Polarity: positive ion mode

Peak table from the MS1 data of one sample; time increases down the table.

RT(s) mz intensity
867 454.437 6.1e0
867 109.519 5.1e0
867 526.436 7.1e0
868 544.505 5.1e0
869 485.296 1.5e1
869 508.273 8.1e0
869 554.476 6.1e0
870 467.279 2.3e1
870 245.881 2.1e1
870 142.991 1.8e1
870 563.537 5.0e0
870 314.284 2.1e1
870 185.983 6.1e0
870 574.540 5.1e0
870 100.108 4.1e0
871 507.275 2.0e1
871 541.195 3.0e1
871 182.972 2.6e1
871 540.207 1.2e1
871 648.654 8.1e0
871 702.532 8.1e0
872 114.016 1.3e1
872 646.625 8.1e0
872 626.586 6.1e0
872 158.971 1.5e1
872 147.951 8.0e0
872 634.632 5.1e0
873 311.266 3.5e1
873 466.273 2.6e1
873 223.992 2.0e1
873 271.102 2.0e1
873 290.618 1.3e1
873 117.966 1.1e1
873 100.957 8.2e0
873 572.515 4.1e0
874 284.919 2.7e1
874 640.167 8.1e0
874 185.992 7.1e0
874 115.966 2.1e1
874 536.186 5.1e0
875 539.201 3.8e1
875 186.983 3.1e1
875 531.405 7.1e0
875 149.021 6.1e0
875 144.984 1.5e1
875 182.188 7.1e0
875 643.142 6.0e0
876 505.261 3.2e1
876 256.267 3.0e1
876 715.201 7.1e0
876 663.676 7.1e0
876 113.020 2.1e1
876 165.988 1.5e1
877 449.268 2.3e1
877 302.979 1.6e1
877 508.481 1.3e1
877 145.957 3.0e1
877 113.963 1.0e1
878 101.073 2.7e1
878 163.995 6.1e0
878 559.506 5.1e0
878 610.618 5.1e0
878 288.902 4.5e0
878 112.974 4.1e0
878 311.269 3.3e1
878 256.272 3.0e1
878 636.304 1.2e1
878 622.643 8.1e0
879 314.273 1.7e1
879 101.010 8.1e0
879 639.314 1.6e1
879 102.128 1.3e1
879 454.445 7.1e0
880 520.492 8.1e0
880 448.270 2.3e1
880 271.097 1.1e1
880 496.494 8.2e0
880 185.993 7.1e0
880 393.808 4.1e0
881 654.336 2.5e1
881 483.276 1.3e1
881 599.524 4.1e0
881 114.017 1.3e1
881 453.790 9.1e0
882 541.207 2.7e1
882 314.280 2.2e1
882 538.543 1.7e1
882 646.622 8.1e0
882 182.970 3.0e1
883 101.070 1.7e1
883 550.541 1.3e1
883 540.193 1.0e1
883 546.494 8.1e0
883 186.984 2.9e1
883 448.261 2.2e1
883 165.994 1.5e1
883 548.530 1.4e1
883 704.698 8.1e0
884 566.574 1.9e1
884 467.289 2.2e1
884 564.565 1.3e1
884 685.147 7.1e0
885 536.518 1.4e1
885 554.564 8.1e0
885 160.982 4.3e0
885 145.955 2.5e1
885 588.552 1.0e1
885 113.967 8.1e0
886 145.958 2.6e1
886 138.978 1.2e1
886 641.136 9.2e0
886 182.196 8.1e0
886 618.586 7.8e0
886 182.965 3.7e1
886 539.194 2.9e1
886 141.958 1.8e1
886 453.790 1.2e1
887 507.272 2.6e1
887 100.013 2.1e1
887 115.968 2.1e1
887 101.506 1.1e1
888 223.995 2.6e1
888 101.009 1.5e1
888 110.021 1.4e1
888 117.963 1.4e1
888 215.893 7.1e0
888 282.279 2.1e1
888 115.961 1.7e1
888 142.992 1.7e1
888 520.473 1.3e1
888 482.461 1.1e1
888 112.087 7.1e0
889 552.532 1.4e1
889 583.618 6.9e0
889 609.636 6.1e0
890 646.629 1.1e1
890 470.489 6.1e0
890 287.921 6.1e0
890 582.623 8.1e0
890 146.983 7.0e0
891 534.511 1.2e1
891 655.657 5.1e0
891 115.970 2.0e1
891 580.582 1.2e1
891 537.201 6.1e0
892 506.476 1.1e1
892 102.127 1.1e1
892 113.965 9.1e0
893 110.018 1.8e1
893 624.644 1.4e1
893 663.651 9.1e0
893 467.439 5.1e0
893 464.448 4.1e0
893 165.989 1.9e1
894 186.980 3.9e1
894 526.540 1.3e1
894 111.603 4.1e0
894 256.925 1.7e1
894 467.281 1.7e1
894 448.266 1.6e1
894 594.598 1.6e1
895 505.262 3.0e1
895 507.268 2.1e1
895 247.886 9.1e0
895 687.135 8.8e0
895 182.967 3.8e1
895 568.583 1.6e1
895 532.490 1.5e1
895 520.482 1.4e1
895 102.094 6.1e0
896 634.631 1.8e1
896 138.982 1.7e1
896 648.628 1.3e1
896 149.028 1.2e1
896 616.596 1.2e1
896 285.917 1.1e1
896 507.485 7.1e0
897 466.274 1.4e1
897 510.515 1.4e1
897 117.958 1.3e1
897 578.570 1.9e1
897 564.561 1.5e1
897 182.191 1.5e1
897 111.772 4.6e0
898 505.267 3.9e1
898 311.261 1.8e1
898 258.906 1.1e1
898 508.481 1.1e1
898 137.971 9.1e0
898 422.381 3.0e0
899 580.585 1.6e1
899 660.645 1.4e1
899 466.445 1.3e1
899 638.658 1.2e1
899 291.622 8.1e0
899 142.995 3.0e1
899 620.618 1.6e1
899 625.651 5.1e0
900 311.271 2.2e1
900 167.983 1.4e1
